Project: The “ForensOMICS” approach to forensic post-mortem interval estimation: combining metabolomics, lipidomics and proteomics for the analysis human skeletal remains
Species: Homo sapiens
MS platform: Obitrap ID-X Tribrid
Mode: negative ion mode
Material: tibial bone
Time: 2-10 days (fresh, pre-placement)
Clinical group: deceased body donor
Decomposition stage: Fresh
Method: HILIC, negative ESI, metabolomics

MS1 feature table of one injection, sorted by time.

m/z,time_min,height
840.469,9.50,4.1e4
723.611,9.50,3.9e4
640.837,9.50,3.8e4
1076.696,9.50,3.2e4
1008.710,9.51,8.4e4
895.665,9.51,8.2e4
1043.772,9.51,7.7e4
1154.711,9.51,6.9e4
824.607,9.51,4.1e4
440.887,9.52,1.2e5
874.696,9.52,8.0e4
630.557,9.52,6.0e4
939.748,9.52,4.4e4
749.628,9.52,4.3e4
1148.694,9.52,3.9e4
907.681,9.52,3.1e4
965.763,9.54,1.2e5
920.675,9.54,1.1e5
693.620,9.54,9.4e4
708.612,9.54,7.4e4
910.656,9.54,7.2e4
832.644,9.54,4.7e4
674.583,9.54,3.6e4
625.448,9.54,3.3e4
1011.707,9.54,3.3e4
957.644,9.54,3.1e4
508.874,9.55,1.1e5
576.861,9.55,8.7e4
627.558,9.55,4.5e4
578.866,9.55,4.2e4
825.644,9.55,3.1e4
695.592,9.56,1.5e5
746.589,9.56,8.6e4
792.578,9.56,8.1e4
446.261,9.56,4.2e4
759.611,9.56,4.0e4
491.316,9.56,3.5e4
424.909,9.56,2.9e4
969.752,9.57,1.5e5
919.671,9.57,1.4e5
847.685,9.57,8.6e4
919.596,9.57,6.3e4
662.607,9.57,5.9e4
878.553,9.57,4.7e4
717.613,9.57,3.3e4
650.366,9.57,3.2e4
720.407,9.57,3.2e4
469.126,9.57,3.1e4
1029.789,9.58,5.7e4
636.590,9.58,4.4e4
464.876,9.58,3.2e4
1012.766,9.59,3.5e4
1044.773,9.60,5.0e4
869.667,9.60,4.9e4
672.571,9.60,3.2e4
704.617,9.61,1.1e5
970.757,9.61,9.2e4
720.571,9.61,7.6e4
1021.787,9.61,7.5e4
1063.758,9.61,5.1e4
984.752,9.61,4.9e4
727.387,9.61,2.9e4
1027.775,9.62,1.2e5
682.595,9.62,1.2e5
714.622,9.62,4.9e4
852.606,9.62,3.3e4
1131.636,9.63,8.0e4
839.659,9.64,4.4e4
1191.961,9.64,4.0e4
721.575,9.64,3.2e4
1009.618,9.64,3.1e4
520.391,9.64,3.0e4
793.653,9.65,1.2e5
973.663,9.65,8.7e4
876.677,9.65,7.1e4
911.652,9.65,6.4e4
944.660,9.65,4.8e4
730.524,9.65,4.8e4
943.649,9.65,4.2e4
1041.652,9.65,3.2e4
1125.618,9.66,8.8e4
1007.618,9.66,4.1e4
872.679,9.67,1.2e5
985.633,9.67,9.3e4
1047.764,9.67,6.5e4
1193.605,9.67,5.4e4
1006.738,9.67,5.2e4
717.613,9.67,3.9e4
696.595,9.67,3.6e4
531.371,9.67,3.4e4
1121.607,9.67,3.1e4
1053.620,9.68,5.7e4
422.111,9.68,3.2e4
819.670,9.68,3.1e4
998.679,9.68,3.1e4
674.606,9.69,1.3e5
1020.771,9.70,4.1e4
771.636,9.71,8.5e4
1022.791,9.71,4.5e4
728.638,9.73,1.1e5
1017.751,9.74,9.2e4
939.719,9.74,7.6e4
648.591,9.75,1.2e5
917.705,9.75,8.6e4
711.557,9.75,4.8e4
657.520,9.75,4.7e4
896.581,9.75,3.4e4
687.429,9.75,3.1e4
891.687,9.75,3.0e4
1019.766,9.77,5.7e4
566.832,9.77,3.5e4
504.862,9.78,7.5e4
883.598,9.78,3.8e4
754.654,9.79,1.2e5
759.521,9.79,9.8e4
943.721,9.79,9.2e4
374.905,9.79,8.7e4
1005.792,9.79,8.4e4
877.551,9.79,7.6e4
966.726,9.79,7.4e4
644.849,9.79,7.2e4
572.850,9.79,5.1e4
712.836,9.79,4.4e4
744.625,9.79,4.2e4
926.732,9.79,4.0e4
1048.767,9.79,3.7e4
909.680,9.79,3.5e4
640.836,9.79,3.4e4
709.361,9.79,3.0e4
520.908,9.80,9.4e4
442.892,9.80,7.2e4
508.347,9.80,7.0e4
588.895,9.80,5.6e4
1032.751,9.80,4.7e4
1077.775,9.80,3.8e4
370.242,9.80,3.4e4
1061.742,9.80,3.2e4
498.845,9.80,3.0e4
910.738,9.80,3.0e4
846.655,9.81,1.4e5
582.878,9.81,1.2e5
650.865,9.81,7.5e4
394.261,9.81,5.9e4
654.602,9.81,4.6e4
578.866,9.81,3.0e4
724.643,9.82,5.1e4
675.389,9.82,3.0e4
924.672,9.83,1.5e5
1103.790,9.83,5.4e4
992.657,9.83,4.6e4
637.322,9.83,3.5e4
692.845,9.84,4.5e4
786.626,9.85,1.1e5
726.538,9.85,7.5e4
705.594,9.85,6.6e4
736.643,9.85,4.5e4
822.574,9.86,1.4e5
828.591,9.86,1.3e5
750.575,9.86,1.2e5
758.594,9.86,1.0e5
1018.755,9.86,5.6e4
818.561,9.86,5.6e4
690.602,9.86,4.6e4
800.642,9.86,3.9e4
810.601,9.86,3.8e4
790.600,9.86,3.4e4
697.798,9.87,8.5e4
940.793,9.87,6.1e4
804.600,9.87,5.9e4
693.562,9.87,5.7e4
688.486,9.87,4.3e4
698.811,9.87,4.2e4
868.591,9.87,3.0e4
908.639,9.87,3.0e4
687.494,9.88,8.3e4
1038.813,9.88,5.2e4
664.587,9.88,3.8e4
718.852,9.88,3.3e4
640.578,9.89,1.3e5
728.638,9.89,9.3e4
621.597,9.89,6.9e4
661.761,9.89,4.6e4
671.498,9.89,4.1e4
724.559,9.91,7.3e4
696.611,9.91,5.3e4
718.568,9.91,4.3e4
1078.777,9.91,3.2e4
620.594,9.92,1.2e5
802.580,9.92,1.0e5
796.558,9.92,9.3e4
702.520,9.92,6.2e4
732.579,9.92,6.1e4
914.778,9.92,5.6e4
778.587,9.92,4.8e4
679.579,9.92,4.4e4
1104.794,9.92,4.1e4
832.665,9.93,5.7e4
941.690,9.93,4.9e4
880.697,9.94,5.0e4
375.256,9.94,3.5e4
